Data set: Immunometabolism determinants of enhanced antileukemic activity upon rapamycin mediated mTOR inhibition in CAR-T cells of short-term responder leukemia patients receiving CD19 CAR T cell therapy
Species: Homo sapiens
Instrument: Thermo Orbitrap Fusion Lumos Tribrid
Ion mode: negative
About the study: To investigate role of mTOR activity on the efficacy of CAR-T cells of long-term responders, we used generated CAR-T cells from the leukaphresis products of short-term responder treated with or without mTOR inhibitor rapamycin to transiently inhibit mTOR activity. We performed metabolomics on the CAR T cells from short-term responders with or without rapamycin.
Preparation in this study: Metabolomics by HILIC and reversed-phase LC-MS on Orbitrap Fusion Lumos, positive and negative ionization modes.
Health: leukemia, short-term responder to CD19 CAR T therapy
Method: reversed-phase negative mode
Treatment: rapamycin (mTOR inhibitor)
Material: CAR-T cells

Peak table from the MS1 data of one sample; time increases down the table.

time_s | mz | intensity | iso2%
902 | 395.0332 | 1.7e5 | -
902 | 127.0012 | 1.6e5 | -
902 | 243.0060 | 1.6e5 | -
902 | 373.1868 | 1.5e5 | -
902 | 297.0169 | 1.4e5 | -
903 | 743.0329 | 2.0e5 | -
903 | 421.0298 | 1.6e5 | -
903 | 591.0092 | 1.5e5 | -
903 | 413.3277 | 4.8e5 | -
903 | 516.9925 | 1.8e5 | -
903 | 448.9867 | 1.7e5 | -
904 | 613.0120 | 2.0e5 | -
904 | 729.0183 | 1.9e5 | -
904 | 609.0384 | 1.8e5 | -
904 | 603.0090 | 1.8e5 | -
904 | 187.0976 | 1.9e5 | -
904 | 306.9825 | 1.7e5 | -
904 | 503.0342 | 1.7e5 | -
905 | 571.0021 | 2.0e5 | -
905 | 597.0558 | 1.9e5 | -
905 | 515.0336 | 1.8e5 | -
905 | 151.0708 | 1.6e5 | -
905 | 526.9960 | 1.6e5 | -
906 | 395.3167 | 3.5e5 | -
906 | 482.9898 | 1.6e5 | -
906 | 299.1501 | 1.6e5 | -
906 | 538.9960 | 1.5e5 | -
907 | 495.4421 | 4.8e5 | -
907 | 571.0405 | 1.8e5 | -
907 | 154.9926 | 1.6e5 | -
907 | 271.2278 | 6.0e5 | -
907 | 266.1512 | 1.9e5 | -
908 | 383.3167 | 4.6e5 | -
908 | 443.0336 | 1.8e5 | -
908 | 315.1451 | 1.7e5 | -
908 | 329.1607 | 1.9e5 | -
908 | 251.0957 | 1.4e5 | -
909 | 199.0976 | 1.7e5 | -
909 | 573.0375 | 2.0e5 | -
909 | 257.1031 | 2.0e5 | -
